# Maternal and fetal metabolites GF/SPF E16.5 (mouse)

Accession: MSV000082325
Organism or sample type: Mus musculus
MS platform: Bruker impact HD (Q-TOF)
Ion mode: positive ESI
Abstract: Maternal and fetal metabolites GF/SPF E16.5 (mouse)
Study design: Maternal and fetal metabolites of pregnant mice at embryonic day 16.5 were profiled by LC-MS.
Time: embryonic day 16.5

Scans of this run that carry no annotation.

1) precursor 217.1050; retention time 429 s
#m/z | intensità
97.9402 | 8
123.0651 | 9
132.9552 | 9
133.9627 | 8
134.8836 | 14
142.9652 | 11
174.9493 | 11
177.0175 | 9
202.9599 | 9
217.1028 | 100

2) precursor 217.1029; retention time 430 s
#m/z | intensità
98.9758 | 15
110.9750 | 11
126.9746 | 9
160.0696 | 10
174.9499 | 11
174.9908 | 10
181.0215 | 10
193.1084 | 8
211.0075 | 12
217.1044 | 100

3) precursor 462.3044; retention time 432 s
#m/z | intensità
105.0686 | 10
121.1025 | 14
159.1145 | 25
190.0852 | 11
213.1624 | 21
253.2002 | 11
254.1998 | 20
355.2452 | 12
444.3016 | 10
462.2990 | 100

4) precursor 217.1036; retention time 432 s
#m/z | intensità
100.0872 | 8
131.0851 | 5
133.9272 | 9
139.9606 | 10
150.9638 | 10
160.9868 | 7
174.9574 | 15
197.0981 | 9
200.0907 | 9
217.1046 | 100

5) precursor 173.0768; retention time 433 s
#m/z | intensità
123.9669 | 10
128.9637 | 10
128.9831 | 10
129.0699 | 17
132.9768 | 14
149.9331 | 7
157.9737 | 8
160.9497 | 9
167.9187 | 5
173.0772 | 100

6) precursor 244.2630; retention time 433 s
#m/z | intensità
131.9949 | 10
134.0187 | 8
160.9662 | 7
178.9762 | 7
200.9989 | 10
201.0350 | 7
221.0252 | 8
225.0002 | 10
233.1223 | 8
244.2637 | 100

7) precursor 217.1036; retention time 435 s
#m/z | intensità
107.1115 | 11
130.9810 | 7
135.9261 | 12
135.9679 | 7
155.9641 | 8
157.0060 | 9
172.9451 | 10
187.0257 | 12
196.0941 | 10
217.1014 | 100

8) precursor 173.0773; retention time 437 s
#m/z | intensità
95.0851 | 13
104.9845 | 12
131.9285 | 18
132.9538 | 16
135.9403 | 10
137.9620 | 8
151.9372 | 10
164.1204 | 7
167.9515 | 8
173.0779 | 100

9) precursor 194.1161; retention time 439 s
#m/z | intensità
84.0778 | 5
134.9608 | 9
135.0433 | 11
138.1143 | 9
151.9792 | 8
171.0000 | 11
173.0566 | 7
176.9753 | 11
194.1194 | 100

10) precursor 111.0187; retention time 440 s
#m/z | intensità
77.9970 | 12
78.9973 | 24
87.0035 | 100
88.0030 | 28
89.0016 | 13
93.0011 | 15
97.0094 | 11
99.0105 | 32
100.0101 | 26
105.9779 | 17

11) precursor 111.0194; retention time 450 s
#m/z | intensità
78.0000 | 30
83.9988 | 30
87.0028 | 100
88.0045 | 20
95.9977 | 22
97.0078 | 19
98.0028 | 40
100.0110 | 27
106.0138 | 37
109.0134 | 35

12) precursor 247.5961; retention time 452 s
#m/z | intensità
107.0852 | 23
135.0807 | 20
136.9892 | 10
156.0450 | 10
160.0477 | 11
169.0512 | 60
178.0536 | 27
227.0816 | 32
236.0867 | 63
245.0932 | 100
